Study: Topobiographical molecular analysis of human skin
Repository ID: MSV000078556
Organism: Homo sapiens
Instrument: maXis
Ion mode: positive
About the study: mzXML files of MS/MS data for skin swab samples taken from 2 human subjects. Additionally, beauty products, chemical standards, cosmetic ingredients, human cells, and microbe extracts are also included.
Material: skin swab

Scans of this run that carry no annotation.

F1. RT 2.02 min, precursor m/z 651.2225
#, Ion m/z, Abund
1, 123.045, 121
2, 139.038, 172
3, 148.046, 55
4, 179.074, 53
5, 213.052, 53
6, 291.085, 157
7, 293.082, 66
8, 337.104, 1000
9, 338.106, 176
10, 365.128, 125

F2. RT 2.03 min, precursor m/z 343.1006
#, Ion m/z, Abund
1, 105.032, 519
2, 106.034, 60
3, 146.102, 51
4, 163.074, 1000
5, 164.080, 89
6, 175.095, 51
7, 181.050, 340
8, 199.056, 107
9, 201.132, 58
10, 325.091, 165

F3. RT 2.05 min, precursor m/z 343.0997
#, Ion m/z, Abund
1, 105.032, 360
2, 125.026, 52
3, 163.075, 1000
4, 164.080, 197
5, 166.090, 64
6, 181.047, 261
7, 193.053, 105
8, 199.058, 103
9, 261.109, 54
10, 325.095, 68

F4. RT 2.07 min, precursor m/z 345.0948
#, Ion m/z, Abund
1, 105.033, 317
2, 130.066, 64
3, 163.040, 83
4, 163.075, 1000
5, 164.080, 126
6, 165.052, 156
7, 165.083, 124
8, 191.106, 67
9, 193.046, 372
10, 327.089, 188

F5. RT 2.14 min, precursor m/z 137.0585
#, Ion m/z, Abund
1, 94.041, 70
2, 95.046, 38
3, 103.036, 43
4, 110.973, 36
5, 112.050, 45
6, 120.081, 40
7, 122.034, 144
8, 122.071, 38
9, 135.045, 43
10, 137.059, 1000

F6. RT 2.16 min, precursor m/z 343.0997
#, Ion m/z, Abund
1, 105.033, 560
2, 123.084, 74
3, 153.058, 66
4, 163.074, 1000
5, 164.079, 224
6, 171.099, 66
7, 185.081, 145
8, 193.047, 92
9, 325.089, 109
10, 327.084, 97

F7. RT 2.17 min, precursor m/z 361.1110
#, Ion m/z, Abund
1, 105.032, 297
2, 110.034, 90
3, 138.033, 100
4, 163.075, 1000
5, 164.077, 197
6, 181.049, 893
7, 182.051, 148
8, 185.078, 187
9, 268.075, 134
10, 343.100, 112

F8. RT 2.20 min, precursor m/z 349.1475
#, Ion m/z, Abund
1, 99.042, 94
2, 103.038, 110
3, 125.059, 165
4, 127.038, 474
5, 145.049, 150
6, 153.053, 161
7, 154.062, 236
8, 170.055, 91
9, 185.080, 1000
10, 186.084, 109

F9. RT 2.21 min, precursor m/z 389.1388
#, Ion m/z, Abund
1, 124.050, 94
2, 149.024, 94
3, 163.070, 139
4, 195.108, 94
5, 213.111, 576
6, 275.089, 101
7, 297.029, 94
8, 303.089, 146
9, 329.122, 108
10, 389.142, 1000

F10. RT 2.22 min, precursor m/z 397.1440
#, Ion m/z, Abund
1, 123.043, 121
2, 167.070, 323
3, 181.091, 90
4, 185.044, 129
5, 209.078, 410
6, 215.126, 79
7, 267.031, 81
8, 345.135, 135
9, 352.114, 84
10, 397.147, 1000

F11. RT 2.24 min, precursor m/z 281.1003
#, Ion m/z, Abund
1, 159.081, 231
2, 185.078, 631
3, 186.079, 224
4, 209.079, 286
5, 232.061, 239
6, 235.100, 337
7, 259.063, 521
8, 263.090, 1000
9, 264.096, 212
10, 268.070, 235

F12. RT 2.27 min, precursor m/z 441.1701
#, Ion m/z, Abund
1, 118.067, 78
2, 147.077, 63
3, 148.060, 68
4, 167.065, 60
5, 171.111, 75
6, 188.114, 63
7, 195.129, 63
8, 207.076, 65
9, 282.091, 63
10, 441.173, 1000

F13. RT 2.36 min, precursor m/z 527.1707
#, Ion m/z, Abund
1, 205.049, 64
2, 267.120, 93
3, 268.120, 52
4, 269.135, 107
5, 279.116, 86
6, 283.150, 127
7, 291.094, 52
8, 337.109, 52
9, 338.108, 130
10, 527.173, 1000

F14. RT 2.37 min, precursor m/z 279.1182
#, Ion m/z, Abund
1, 95.067, 34
2, 120.079, 134
3, 138.987, 38
4, 166.054, 38
5, 175.071, 38
6, 207.133, 52
7, 210.979, 38
8, 225.147, 59
9, 235.171, 37
10, 279.120, 1000

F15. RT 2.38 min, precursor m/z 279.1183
#, Ion m/z, Abund
1, 120.082, 123
2, 137.097, 51
3, 192.069, 48
4, 207.140, 64
5, 215.838, 51
6, 218.081, 51
7, 222.083, 55
8, 243.022, 53
9, 259.026, 51
10, 279.118, 1000

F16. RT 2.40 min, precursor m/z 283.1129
#, Ion m/z, Abund
1, 207.101, 59
2, 209.116, 109
3, 223.089, 77
4, 248.047, 59
5, 261.150, 64
6, 263.091, 68
7, 263.122, 64
8, 265.138, 82
9, 281.133, 157
10, 283.113, 1000

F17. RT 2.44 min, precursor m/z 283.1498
#, Ion m/z, Abund
1, 125.135, 47
2, 185.075, 42
3, 189.091, 66
4, 221.118, 50
5, 245.073, 47
6, 265.140, 227
7, 267.121, 55
8, 281.097, 55
9, 281.133, 116
10, 283.151, 1000

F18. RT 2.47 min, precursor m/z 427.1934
#, Ion m/z, Abund
1, 105.037, 74
2, 111.041, 104
3, 136.077, 68
4, 146.069, 82
5, 175.077, 76
6, 247.128, 164
7, 248.141, 76
8, 265.142, 1000
9, 266.143, 314
10, 411.151, 82

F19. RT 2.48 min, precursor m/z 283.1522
#, Ion m/z, Abund
1, 95.085, 231
2, 129.070, 296
3, 195.089, 166
4, 197.072, 166
5, 205.126, 172
6, 233.084, 189
7, 245.090, 178
8, 251.083, 308
9, 265.142, 331
10, 281.135, 1000

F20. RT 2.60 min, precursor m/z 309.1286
#, Ion m/z, Abund
1, 127.039, 48
2, 127.106, 45
3, 149.096, 49
4, 234.085, 201
5, 235.089, 44
6, 236.095, 43
7, 247.028, 49
8, 253.016, 43
9, 307.151, 55
10, 309.130, 1000

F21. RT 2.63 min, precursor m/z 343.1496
#, Ion m/z, Abund
1, 105.033, 292
2, 163.074, 700
3, 164.077, 120
4, 168.056, 136
5, 202.076, 135
6, 211.074, 1000
7, 225.091, 293
8, 263.105, 159
9, 291.100, 228
10, 309.110, 508

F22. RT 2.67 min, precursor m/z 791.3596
#, Ion m/z, Abund
1, 211.075, 815
2, 212.077, 181
3, 225.090, 274
4, 237.090, 327
5, 279.137, 929
6, 280.141, 236
7, 297.148, 782
8, 298.151, 155
9, 315.159, 1000
10, 316.162, 183

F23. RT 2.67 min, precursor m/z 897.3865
#, Ion m/z, Abund
1, 163.072, 72
2, 187.075, 75
3, 219.099, 133
4, 237.105, 62
5, 249.111, 1000
6, 250.114, 182
7, 251.125, 123
8, 267.122, 886
9, 268.125, 190
10, 602.198, 62

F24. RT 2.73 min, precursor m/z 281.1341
#, Ion m/z, Abund
1, 109.100, 77
2, 124.992, 88
3, 139.041, 71
4, 165.088, 145
5, 211.022, 82
6, 251.121, 264
7, 261.069, 111
8, 265.137, 222
9, 279.117, 205
10, 281.134, 1000

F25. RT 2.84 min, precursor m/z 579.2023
#, Ion m/z, Abund
1, 167.066, 159
2, 168.079, 115
3, 181.049, 119
4, 250.115, 111
5, 267.156, 246
6, 337.104, 1000
7, 338.112, 123
8, 362.179, 167
9, 576.207, 218
10, 579.208, 353

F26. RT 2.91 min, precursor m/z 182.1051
#, Ion m/z, Abund
1, 107.070, 122
2, 129.020, 22
3, 163.133, 1000
4, 164.136, 91
5, 182.105, 392

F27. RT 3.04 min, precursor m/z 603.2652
#, Ion m/z, Abund
1, 171.032, 38
2, 209.047, 119
3, 227.058, 316
4, 228.061, 54
5, 245.069, 421
6, 246.071, 78
7, 263.078, 230
8, 415.163, 1000
9, 416.165, 156
10, 433.173, 34

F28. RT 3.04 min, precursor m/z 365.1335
#, Ion m/z, Abund
1, 171.106, 24
2, 179.111, 23
3, 190.115, 23
4, 227.063, 33
5, 261.112, 23
6, 265.114, 25
7, 272.096, 23
8, 274.190, 33
9, 303.163, 26
10, 365.135, 1000

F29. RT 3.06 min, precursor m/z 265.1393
#, Ion m/z, Abund
1, 123.082, 104
2, 128.061, 104
3, 173.058, 281
4, 190.061, 177
5, 203.068, 100
6, 205.085, 380
7, 209.118, 428
8, 217.083, 154
9, 249.145, 104
10, 265.141, 1000

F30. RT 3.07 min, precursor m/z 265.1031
#, Ion m/z, Abund
1, 115.052, 391
2, 145.064, 482
3, 147.042, 409
4, 190.061, 373
5, 205.084, 745
6, 209.119, 736
7, 219.104, 454
8, 229.146, 436
9, 235.093, 354
10, 249.149, 1000

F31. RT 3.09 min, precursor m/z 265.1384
#, Ion m/z, Abund
1, 105.070, 42
2, 128.059, 43
3, 156.094, 38
4, 167.104, 41
5, 209.116, 132
6, 233.117, 28
7, 247.093, 41
8, 249.146, 101
9, 263.122, 40
10, 265.140, 1000

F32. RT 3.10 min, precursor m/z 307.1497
#, Ion m/z, Abund
1, 101.057, 71
2, 190.067, 65
3, 206.070, 68
4, 243.124, 68
5, 253.069, 65
6, 268.029, 68
7, 271.081, 80
8, 271.169, 65
9, 277.108, 68
10, 307.151, 1000

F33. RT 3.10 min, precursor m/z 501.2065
#, Ion m/z, Abund
1, 165.067, 82
2, 259.094, 120
3, 261.112, 149
4, 316.166, 85
5, 337.104, 566
6, 338.095, 184
7, 397.113, 89
8, 499.160, 120
9, 499.192, 193
10, 501.209, 1000

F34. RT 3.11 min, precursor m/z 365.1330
#, Ion m/z, Abund
1, 106.071, 30
2, 111.115, 26
3, 149.056, 26
4, 185.111, 38
5, 191.992, 30
6, 243.093, 45
7, 279.143, 27
8, 287.058, 28
9, 363.176, 32
10, 365.135, 1000

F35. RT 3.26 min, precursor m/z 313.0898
#, Ion m/z, Abund
1, 105.032, 217
2, 129.066, 108
3, 149.058, 1000
4, 151.037, 118
5, 163.108, 86
6, 175.107, 124
7, 211.158, 96
8, 237.090, 111
9, 279.141, 207
10, 297.152, 108

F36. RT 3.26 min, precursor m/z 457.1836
#, Ion m/z, Abund
1, 135.041, 68
2, 179.079, 77
3, 227.075, 90
4, 233.105, 66
5, 245.119, 75
6, 254.086, 86
7, 295.132, 1000
8, 296.135, 229
9, 367.121, 112
10, 454.285, 79

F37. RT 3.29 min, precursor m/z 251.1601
#, Ion m/z, Abund
1, 128.951, 73
2, 139.116, 73
3, 167.142, 76
4, 181.069, 88
5, 211.089, 76
6, 231.100, 85
7, 238.107, 82
8, 245.028, 98
9, 249.146, 114
10, 251.161, 1000

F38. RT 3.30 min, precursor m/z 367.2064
#, Ion m/z, Abund
1, 167.074, 56
2, 195.096, 42
3, 243.101, 58
4, 251.125, 153
5, 291.157, 89
6, 309.165, 62
7, 310.170, 33
8, 365.135, 1000
9, 365.191, 113
10, 367.207, 305

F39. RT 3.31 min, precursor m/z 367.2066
#, Ion m/z, Abund
1, 181.052, 39
2, 251.125, 85
3, 293.137, 58
4, 309.164, 51
5, 310.168, 36
6, 335.238, 37
7, 349.198, 58
8, 365.134, 1000
9, 365.192, 155
10, 367.207, 375

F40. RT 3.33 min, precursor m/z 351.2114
#, Ion m/z, Abund
1, 112.045, 80
2, 235.089, 130
3, 269.084, 77
4, 313.197, 80
5, 314.207, 86
6, 331.116, 89
7, 333.201, 112
8, 349.164, 175
9, 349.198, 104
10, 351.212, 1000

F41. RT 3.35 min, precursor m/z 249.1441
#, Ion m/z, Abund
1, 99.049, 68
2, 135.077, 65
3, 161.099, 65
4, 170.057, 62
5, 191.107, 62
6, 193.889, 65
7, 203.084, 62
8, 206.056, 65
9, 233.184, 71
10, 249.146, 1000

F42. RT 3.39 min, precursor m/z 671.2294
#, Ion m/z, Abund
1, 143.083, 66
2, 149.060, 73
3, 163.076, 126
4, 181.049, 1000
5, 182.052, 120
6, 199.058, 184
7, 237.091, 95
8, 311.126, 111
9, 325.090, 86
10, 343.101, 581

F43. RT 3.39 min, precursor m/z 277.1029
#, Ion m/z, Abund
1, 105.032, 111
2, 105.066, 157
3, 115.054, 95
4, 119.084, 95
5, 161.131, 95
6, 177.164, 78
7, 195.067, 108
8, 225.088, 134
9, 247.093, 91
10, 277.103, 1000

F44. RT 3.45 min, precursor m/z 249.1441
#, Ion m/z, Abund
1, 101.058, 76
2, 147.993, 73
3, 155.028, 67
4, 177.047, 70
5, 203.131, 73
6, 226.018, 73
7, 230.116, 73
8, 233.148, 76
9, 247.133, 70
10, 249.145, 1000

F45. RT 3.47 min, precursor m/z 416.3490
#, Ion m/z, Abund
1, 98.097, 108
2, 107.085, 82
3, 160.073, 76
4, 163.114, 85
5, 172.085, 79
6, 179.982, 73
7, 235.165, 76
8, 240.096, 76
9, 379.251, 117
10, 416.352, 1000

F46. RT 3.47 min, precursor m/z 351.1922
#, Ion m/z, Abund
1, 138.093, 342
2, 163.032, 354
3, 170.059, 354
4, 171.065, 607
5, 181.134, 481
6, 225.113, 696
7, 234.120, 380
8, 303.097, 380
9, 349.162, 797
10, 349.195, 1000

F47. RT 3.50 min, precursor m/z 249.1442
#, Ion m/z, Abund
1, 99.043, 68
2, 123.018, 77
3, 123.115, 68
4, 134.051, 83
5, 186.118, 89
6, 211.059, 92
7, 220.109, 77
8, 229.077, 71
9, 247.086, 131
10, 249.145, 1000

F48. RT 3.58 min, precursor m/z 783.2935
#, Ion m/z, Abund
1, 128.058, 138
2, 171.116, 102
3, 177.095, 99
4, 309.166, 124
5, 365.135, 1000
6, 366.136, 395
7, 367.147, 99
8, 455.222, 124
9, 509.673, 108
10, 618.035, 102

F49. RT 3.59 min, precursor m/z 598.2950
#, Ion m/z, Abund
1, 107.048, 99
2, 124.997, 130
3, 143.107, 82
4, 184.072, 797
5, 190.088, 85
6, 227.132, 104
7, 263.143, 79
8, 369.213, 115
9, 595.333, 96
10, 598.299, 1000

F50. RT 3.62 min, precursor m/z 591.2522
#, Ion m/z, Abund
1, 109.067, 103
2, 183.124, 116
3, 194.089, 107
4, 197.119, 107
5, 249.111, 141
6, 279.114, 145
7, 365.136, 1000
8, 365.187, 136
9, 366.136, 256
10, 367.144, 128

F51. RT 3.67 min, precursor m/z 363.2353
#, Ion m/z, Abund
1, 105.033, 689
2, 106.038, 417
3, 121.970, 272
4, 163.075, 1000
5, 164.076, 874
6, 195.096, 320
7, 203.126, 359
8, 218.140, 330
9, 326.200, 281
10, 345.221, 922

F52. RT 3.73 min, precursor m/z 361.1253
#, Ion m/z, Abund
1, 105.033, 311
2, 163.075, 1000
3, 164.076, 119
4, 167.067, 79
5, 227.131, 50
6, 307.195, 72
7, 329.094, 110
8, 330.103, 75
9, 359.120, 60
10, 361.127, 82

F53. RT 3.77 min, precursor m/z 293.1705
#, Ion m/z, Abund
1, 147.118, 36
2, 167.106, 38
3, 178.125, 36
4, 196.029, 39
5, 202.057, 35
6, 209.116, 125
7, 219.213, 41
8, 275.127, 49
9, 291.148, 58
10, 293.172, 1000

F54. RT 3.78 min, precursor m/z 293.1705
#, Ion m/z, Abund
1, 125.095, 63
2, 165.087, 39
3, 181.120, 34
4, 193.158, 61
5, 207.140, 35
6, 209.117, 182
7, 241.157, 49
8, 264.121, 34
9, 275.196, 53
10, 293.173, 1000

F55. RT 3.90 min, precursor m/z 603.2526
#, Ion m/z, Abund
1, 91.053, 52
2, 143.090, 39
3, 261.108, 169
4, 363.189, 44
5, 365.135, 1000
6, 365.185, 45
7, 366.139, 343
8, 367.150, 49
9, 443.293, 37
10, 601.305, 40

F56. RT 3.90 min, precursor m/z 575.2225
#, Ion m/z, Abund
1, 218.075, 57
2, 261.109, 273
3, 262.110, 57
4, 337.105, 1000
5, 338.108, 220
6, 339.113, 108
7, 341.179, 61
8, 365.139, 102
9, 366.144, 104
10, 565.708, 59

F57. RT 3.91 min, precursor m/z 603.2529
#, Ion m/z, Abund
1, 151.043, 127
2, 215.114, 164
3, 255.148, 123
4, 261.107, 361
5, 267.156, 143
6, 312.195, 127
7, 337.110, 139
8, 365.135, 1000
9, 366.139, 418
10, 367.145, 127

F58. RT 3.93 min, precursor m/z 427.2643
#, Ion m/z, Abund
1, 125.095, 156
2, 138.027, 113
3, 309.178, 113
4, 332.133, 118
5, 366.129, 126
6, 393.231, 151
7, 409.206, 134
8, 425.211, 147
9, 425.253, 160
10, 427.264, 1000

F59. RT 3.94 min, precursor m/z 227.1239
#, Ion m/z, Abund
1, 105.070, 58
2, 109.071, 49
3, 109.099, 60
4, 123.079, 129
5, 149.058, 126
6, 171.103, 43
7, 209.147, 54
8, 218.131, 45
9, 225.086, 46
10, 227.124, 1000

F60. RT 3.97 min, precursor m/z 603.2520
#, Ion m/z, Abund
1, 101.059, 41
2, 261.109, 255
3, 365.133, 1000
4, 366.138, 200
5, 367.101, 87
6, 367.138, 45
7, 367.211, 37
8, 385.107, 43
9, 386.117, 34
10, 474.779, 55

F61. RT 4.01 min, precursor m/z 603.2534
#, Ion m/z, Abund
1, 173.131, 61
2, 179.068, 48
3, 185.131, 48
4, 261.109, 213
5, 337.108, 51
6, 365.136, 1000
7, 366.136, 275
8, 367.212, 51
9, 490.274, 51
10, 601.341, 67

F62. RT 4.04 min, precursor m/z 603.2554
#, Ion m/z, Abund
1, 187.101, 38
2, 240.133, 34
3, 261.109, 336
4, 325.220, 36
5, 365.134, 1000
6, 365.189, 50
7, 366.138, 386
8, 367.135, 72
9, 385.117, 52
10, 486.298, 35

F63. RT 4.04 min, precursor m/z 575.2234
#, Ion m/z, Abund
1, 175.137, 52
2, 261.108, 641
3, 262.118, 73
4, 337.103, 1000
5, 338.108, 406
6, 339.112, 63
7, 385.127, 55
8, 453.205, 59
9, 497.121, 53
10, 573.352, 74

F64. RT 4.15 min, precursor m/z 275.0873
#, Ion m/z, Abund
1, 109.099, 87
2, 125.095, 67
3, 133.102, 84
4, 149.129, 56
5, 177.058, 54
6, 182.125, 61
7, 197.080, 54
8, 211.060, 58
9, 230.152, 54
10, 275.087, 1000

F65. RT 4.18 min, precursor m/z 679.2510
#, Ion m/z, Abund
1, 164.082, 79
2, 335.178, 103
3, 337.103, 472
4, 345.165, 82
5, 351.215, 89
6, 365.135, 1000
7, 366.138, 287
8, 367.144, 129
9, 371.892, 72
10, 401.147, 70

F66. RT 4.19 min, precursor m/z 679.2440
#, Ion m/z, Abund
1, 131.080, 98
2, 217.125, 115
3, 337.102, 625
4, 338.104, 158
5, 365.134, 1000
6, 366.138, 386
7, 367.147, 118
8, 367.221, 115
9, 499.438, 107
10, 586.846, 112

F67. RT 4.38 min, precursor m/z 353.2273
#, Ion m/z, Abund
1, 111.077, 54
2, 112.090, 69
3, 146.101, 56
4, 151.112, 54
5, 163.070, 54
6, 199.002, 63
7, 218.072, 63
8, 351.175, 238
9, 351.213, 277
10, 353.228, 1000

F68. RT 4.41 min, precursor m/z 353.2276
#, Ion m/z, Abund
1, 122.073, 64
2, 125.057, 74
3, 153.104, 67
4, 158.996, 64
5, 163.076, 97
6, 183.138, 62
7, 321.203, 74
8, 321.260, 72
9, 351.212, 725
10, 353.229, 1000

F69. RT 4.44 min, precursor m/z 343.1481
#, Ion m/z, Abund
1, 105.032, 491
2, 110.935, 57
3, 119.083, 72
4, 153.091, 72
5, 163.075, 1000
6, 164.076, 193
7, 165.080, 90
8, 225.146, 51
9, 247.201, 51
10, 295.192, 55

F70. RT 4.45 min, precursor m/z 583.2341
#, Ion m/z, Abund
1, 129.066, 119
2, 133.084, 95
3, 229.076, 95
4, 238.137, 95
5, 267.156, 116
6, 337.109, 147
7, 339.112, 95
8, 365.135, 95
9, 581.368, 267
10, 583.233, 1000

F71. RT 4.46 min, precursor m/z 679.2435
#, Ion m/z, Abund
1, 131.084, 80
2, 143.084, 82
3, 149.059, 79
4, 281.143, 66
5, 337.101, 576
6, 338.107, 108
7, 357.202, 66
8, 365.132, 1000
9, 366.137, 223
10, 367.140, 69

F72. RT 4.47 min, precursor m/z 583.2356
#, Ion m/z, Abund
1, 219.098, 128
2, 267.155, 170
3, 351.190, 140
4, 365.134, 340
5, 481.832, 136
6, 580.353, 193
7, 581.227, 128
8, 581.334, 181
9, 581.369, 155
10, 583.231, 1000

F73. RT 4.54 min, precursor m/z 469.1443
#, Ion m/z, Abund
1, 181.131, 24
2, 227.131, 25
3, 233.077, 49
4, 261.107, 49
5, 262.115, 30
6, 331.192, 24
7, 415.241, 25
8, 466.245, 49
9, 467.250, 47
10, 469.146, 1000

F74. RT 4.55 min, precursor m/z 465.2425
#, Ion m/z, Abund
1, 149.057, 156
2, 196.155, 109
3, 237.071, 315
4, 241.141, 101
5, 304.074, 116
6, 341.098, 145
7, 375.158, 112
8, 391.206, 123
9, 463.281, 152
10, 465.246, 1000

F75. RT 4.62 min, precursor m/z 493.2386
#, Ion m/z, Abund
1, 95.050, 79
2, 107.086, 85
3, 151.080, 82
4, 183.091, 82
5, 205.122, 82
6, 229.140, 113
7, 237.157, 91
8, 267.152, 82
9, 474.299, 88
10, 493.240, 1000

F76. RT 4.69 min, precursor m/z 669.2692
#, Ion m/z, Abund
1, 121.102, 90
2, 141.069, 100
3, 143.084, 78
4, 169.098, 128
5, 227.144, 78
6, 234.141, 78
7, 366.148, 88
8, 609.247, 108
9, 633.166, 83
10, 669.272, 1000

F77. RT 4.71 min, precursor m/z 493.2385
#, Ion m/z, Abund
1, 107.054, 88
2, 143.083, 142
3, 239.132, 98
4, 273.160, 88
5, 284.051, 91
6, 307.111, 91
7, 337.103, 159
8, 491.225, 98
9, 491.295, 135
10, 493.240, 1000

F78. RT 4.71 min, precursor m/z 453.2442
#, Ion m/z, Abund
1, 109.071, 92
2, 227.126, 79
3, 261.112, 83
4, 271.136, 79
5, 304.147, 89
6, 335.067, 79
7, 343.165, 89
8, 419.245, 79
9, 451.266, 175
10, 453.242, 1000

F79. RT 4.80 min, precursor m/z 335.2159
#, Ion m/z, Abund
1, 149.058, 288
2, 150.062, 485
3, 171.101, 111
4, 233.777, 121
5, 257.188, 116
6, 258.232, 121
7, 268.117, 126
8, 309.251, 121
9, 333.199, 298
10, 335.219, 1000

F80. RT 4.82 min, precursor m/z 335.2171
#, Ion m/z, Abund
1, 105.032, 63
2, 149.059, 375
3, 150.064, 117
4, 200.092, 61
5, 227.071, 59
6, 250.099, 59
7, 275.086, 59
8, 320.188, 63
9, 333.200, 233
10, 335.218, 1000

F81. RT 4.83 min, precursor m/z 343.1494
#, Ion m/z, Abund
1, 99.041, 97
2, 105.033, 438
3, 163.074, 1000
4, 164.077, 263
5, 251.125, 64
6, 251.198, 118
7, 294.226, 76
8, 302.181, 64
9, 305.150, 66
10, 311.223, 111

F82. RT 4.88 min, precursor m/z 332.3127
#, Ion m/z, Abund
1, 104.939, 55
2, 105.033, 217
3, 106.040, 79
4, 149.059, 1000
5, 150.062, 106
6, 155.109, 123
7, 280.233, 85
8, 294.283, 83
9, 295.179, 51
10, 297.209, 56

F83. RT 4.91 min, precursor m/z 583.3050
#, Ion m/z, Abund
1, 107.084, 100
2, 133.106, 77
3, 201.094, 71
4, 357.243, 77
5, 399.190, 74
6, 475.681, 74
7, 567.315, 111
8, 581.295, 74
9, 581.338, 108
10, 583.311, 1000

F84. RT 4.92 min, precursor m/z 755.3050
#, Ion m/z, Abund
1, 93.066, 115
2, 117.069, 137
3, 183.098, 107
4, 241.101, 141
5, 253.165, 148
6, 403.240, 122
7, 412.216, 119
8, 525.276, 107
9, 614.288, 141
10, 755.310, 1000

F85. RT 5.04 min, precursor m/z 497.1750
#, Ion m/z, Abund
1, 133.099, 33
2, 149.058, 35
3, 261.110, 75
4, 273.157, 26
5, 295.185, 26
6, 337.101, 101
7, 461.278, 36
8, 463.310, 31
9, 495.279, 31
10, 497.177, 1000

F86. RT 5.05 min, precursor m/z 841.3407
#, Ion m/z, Abund
1, 117.070, 150
2, 119.083, 89
3, 123.081, 104
4, 131.089, 97
5, 143.084, 92
6, 157.101, 125
7, 279.176, 92
8, 481.216, 97
9, 529.293, 89
10, 841.349, 1000

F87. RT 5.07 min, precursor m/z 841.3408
#, Ion m/z, Abund
1, 128.059, 93
2, 131.082, 98
3, 211.111, 85
4, 213.129, 108
5, 221.128, 111
6, 279.166, 135
7, 339.200, 82
8, 374.207, 82
9, 481.221, 79
10, 841.344, 1000

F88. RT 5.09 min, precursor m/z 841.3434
#, Ion m/z, Abund
1, 95.087, 154
2, 128.058, 134
3, 131.085, 137
4, 169.099, 134
5, 193.118, 130
6, 205.116, 137
7, 279.172, 134
8, 313.190, 120
9, 529.312, 137
10, 841.344, 1000

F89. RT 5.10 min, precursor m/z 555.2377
#, Ion m/z, Abund
1, 131.087, 172
2, 133.102, 109
3, 173.129, 203
4, 231.133, 105
5, 243.127, 180
6, 246.137, 152
7, 337.108, 195
8, 539.332, 125
9, 553.303, 133
10, 555.241, 1000

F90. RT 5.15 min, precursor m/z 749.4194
#, Ion m/z, Abund
1, 119.083, 49
2, 281.138, 27
3, 337.102, 30
4, 415.208, 149
5, 416.213, 70
6, 432.235, 41
7, 437.193, 1000
8, 438.198, 362
9, 439.196, 29
10, 548.049, 24

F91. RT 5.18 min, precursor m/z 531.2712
#, Ion m/z, Abund
1, 107.082, 140
2, 119.085, 1000
3, 120.085, 119
4, 133.064, 339
5, 235.146, 122
6, 263.127, 226
7, 279.124, 137
8, 397.201, 143
9, 411.183, 167
10, 531.271, 432

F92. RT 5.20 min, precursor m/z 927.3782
#, Ion m/z, Abund
1, 155.083, 147
2, 169.099, 162
3, 247.145, 180
4, 556.539, 143
5, 613.323, 188
6, 615.368, 154
7, 687.296, 143
8, 688.292, 150
9, 924.429, 173
10, 927.386, 1000

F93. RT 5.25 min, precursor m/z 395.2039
#, Ion m/z, Abund
1, 105.033, 345
2, 123.045, 133
3, 177.091, 1000
4, 178.092, 169
5, 195.123, 149
6, 222.125, 106
7, 353.198, 114
8, 355.217, 110
9, 377.193, 173
10, 379.251, 118

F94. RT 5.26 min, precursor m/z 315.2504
#, Ion m/z, Abund
1, 105.033, 375
2, 107.089, 123
3, 123.115, 125
4, 149.058, 1000
5, 155.104, 120
6, 163.074, 482
7, 277.216, 295
8, 279.231, 266
9, 281.211, 166
10, 282.218, 139

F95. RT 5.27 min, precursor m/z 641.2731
#, Ion m/z, Abund
1, 129.065, 75
2, 130.072, 71
3, 143.083, 82
4, 199.146, 78
5, 337.106, 100
6, 365.145, 67
7, 435.259, 55
8, 583.306, 67
9, 639.375, 89
10, 641.276, 1000

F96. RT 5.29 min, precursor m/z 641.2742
#, Ion m/z, Abund
1, 105.069, 118
2, 143.084, 93
3, 199.149, 134
4, 295.226, 102
5, 331.191, 161
6, 335.228, 217
7, 336.217, 137
8, 337.106, 140
9, 639.326, 118
10, 641.276, 1000

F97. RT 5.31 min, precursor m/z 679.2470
#, Ion m/z, Abund
1, 129.059, 46
2, 335.175, 53
3, 337.103, 442
4, 338.104, 102
5, 365.134, 1000
6, 366.138, 155
7, 367.140, 71
8, 367.210, 45
9, 367.247, 56
10, 677.398, 45

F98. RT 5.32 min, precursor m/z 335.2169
#, Ion m/z, Abund
1, 105.035, 18
2, 149.058, 82
3, 150.064, 76
4, 151.064, 20
5, 152.065, 17
6, 195.098, 20
7, 263.153, 13
8, 277.221, 15
9, 333.199, 16
10, 335.218, 1000

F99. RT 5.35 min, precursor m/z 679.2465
#, Ion m/z, Abund
1, 163.072, 66
2, 171.111, 33
3, 212.144, 27
4, 337.104, 393
5, 338.107, 116
6, 343.141, 29
7, 344.154, 28
8, 365.135, 1000
9, 366.136, 193
10, 367.138, 27

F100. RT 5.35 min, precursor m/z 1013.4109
#, Ion m/z, Abund
1, 205.095, 145
2, 245.134, 261
3, 253.123, 166
4, 593.270, 174
5, 653.301, 344
6, 654.301, 133
7, 713.313, 224
8, 773.333, 141
9, 1009.449, 162
10, 1013.417, 1000

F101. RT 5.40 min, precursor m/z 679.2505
#, Ion m/z, Abund
1, 164.072, 35
2, 209.066, 26
3, 337.105, 621
4, 338.105, 153
5, 339.106, 41
6, 345.157, 30
7, 365.135, 1000
8, 366.139, 237
9, 367.138, 86
10, 367.207, 29

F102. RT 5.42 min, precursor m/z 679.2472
#, Ion m/z, Abund
1, 163.074, 47
2, 337.104, 605
3, 338.109, 75
4, 365.135, 1000
5, 365.232, 68
6, 366.139, 255
7, 367.139, 69
8, 455.273, 34
9, 579.342, 26
10, 677.374, 39

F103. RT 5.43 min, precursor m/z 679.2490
#, Ion m/z, Abund
1, 141.092, 29
2, 163.076, 21
3, 337.104, 389
4, 338.106, 141
5, 363.245, 26
6, 365.135, 1000
7, 365.233, 27
8, 366.138, 179
9, 367.144, 42

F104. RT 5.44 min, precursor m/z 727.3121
#, Ion m/z, Abund
1, 129.069, 100
2, 171.112, 115
3, 225.165, 143
4, 285.187, 83
5, 337.096, 113
6, 395.254, 75
7, 411.233, 263
8, 412.241, 88
9, 725.429, 118
10, 727.315, 1000

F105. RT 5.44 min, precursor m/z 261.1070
#, Ion m/z, Abund
1, 109.102, 164
2, 127.111, 127
3, 171.103, 146
4, 207.140, 134
5, 225.183, 291
6, 227.164, 157
7, 245.224, 142
8, 258.277, 190
9, 259.281, 209
10, 261.109, 1000

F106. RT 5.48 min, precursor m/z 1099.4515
#, Ion m/z, Abund
1, 95.050, 114
2, 105.070, 175
3, 417.248, 188
4, 619.284, 180
5, 679.314, 108
6, 740.331, 125
7, 799.361, 114
8, 859.374, 155
9, 919.388, 208
10, 1099.458, 1000

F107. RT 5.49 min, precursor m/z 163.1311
#, Ion m/z, Abund
1, 89.055, 53
2, 101.945, 56
3, 105.033, 1000
4, 106.036, 109
5, 107.085, 61
6, 125.983, 80
7, 127.097, 58
8, 135.970, 56
9, 138.086, 56
10, 149.110, 53

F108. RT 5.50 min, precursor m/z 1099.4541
#, Ion m/z, Abund
1, 417.237, 222
2, 477.264, 270
3, 537.273, 226
4, 679.314, 375
5, 739.326, 210
6, 740.337, 294
7, 799.351, 185
8, 859.372, 226
9, 979.414, 331
10, 1099.456, 1000

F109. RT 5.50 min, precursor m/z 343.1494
#, Ion m/z, Abund
1, 105.033, 460
2, 106.037, 65
3, 140.112, 58
4, 163.074, 1000
5, 164.079, 135
6, 179.106, 58
7, 217.198, 58
8, 219.166, 58
9, 231.218, 84
10, 282.281, 86

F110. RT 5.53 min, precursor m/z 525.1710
#, Ion m/z, Abund
1, 163.072, 54
2, 179.117, 38
3, 193.156, 34
4, 278.218, 34
5, 292.102, 33
6, 365.137, 111
7, 366.145, 64
8, 467.227, 42
9, 489.357, 44
10, 525.171, 1000

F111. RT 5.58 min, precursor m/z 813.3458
#, Ion m/z, Abund
1, 119.084, 122
2, 195.115, 151
3, 197.129, 140
4, 209.135, 122
5, 251.179, 227
6, 311.197, 148
7, 633.303, 128
8, 810.399, 102
9, 811.424, 102
10, 813.352, 1000

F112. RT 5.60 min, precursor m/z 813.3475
#, Ion m/z, Abund
1, 117.068, 93
2, 129.075, 91
3, 131.084, 84
4, 157.101, 91
5, 161.094, 78
6, 251.179, 80
7, 512.328, 62
8, 551.354, 66
9, 811.436, 78
10, 813.351, 1000

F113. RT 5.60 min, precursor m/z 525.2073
#, Ion m/z, Abund
1, 97.065, 49
2, 165.087, 54
3, 209.158, 51
4, 317.203, 53
5, 337.108, 51
6, 363.167, 51
7, 365.133, 161
8, 467.048, 60
9, 470.309, 51
10, 525.209, 1000

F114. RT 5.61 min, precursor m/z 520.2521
#, Ion m/z, Abund
1, 105.034, 375
2, 117.091, 315
3, 163.075, 1000
4, 221.122, 236
5, 239.126, 139
6, 357.262, 180
7, 370.133, 127
8, 427.167, 154
9, 503.226, 131
10, 517.303, 124

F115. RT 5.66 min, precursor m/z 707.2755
#, Ion m/z, Abund
1, 124.120, 80
2, 131.082, 72
3, 337.095, 112
4, 351.122, 82
5, 365.135, 1000
6, 365.235, 70
7, 366.136, 299
8, 391.237, 85
9, 410.257, 70
10, 514.302, 70

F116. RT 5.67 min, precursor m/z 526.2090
#, Ion m/z, Abund
1, 121.102, 190
2, 238.153, 198
3, 248.956, 207
4, 265.208, 231
5, 337.101, 248
6, 365.136, 611
7, 365.182, 289
8, 473.351, 207
9, 493.322, 256
10, 526.212, 1000

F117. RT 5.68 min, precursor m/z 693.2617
#, Ion m/z, Abund
1, 243.093, 79
2, 351.119, 475
3, 352.120, 182
4, 353.062, 79
5, 353.126, 91
6, 365.135, 1000
7, 366.141, 267
8, 455.299, 85
9, 483.719, 79
10, 691.370, 82

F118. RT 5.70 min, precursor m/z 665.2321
#, Ion m/z, Abund
1, 289.099, 37
2, 337.102, 771
3, 337.176, 39
4, 338.104, 292
5, 339.111, 59
6, 351.118, 1000
7, 352.123, 232
8, 353.079, 56
9, 353.128, 99
10, 365.137, 52
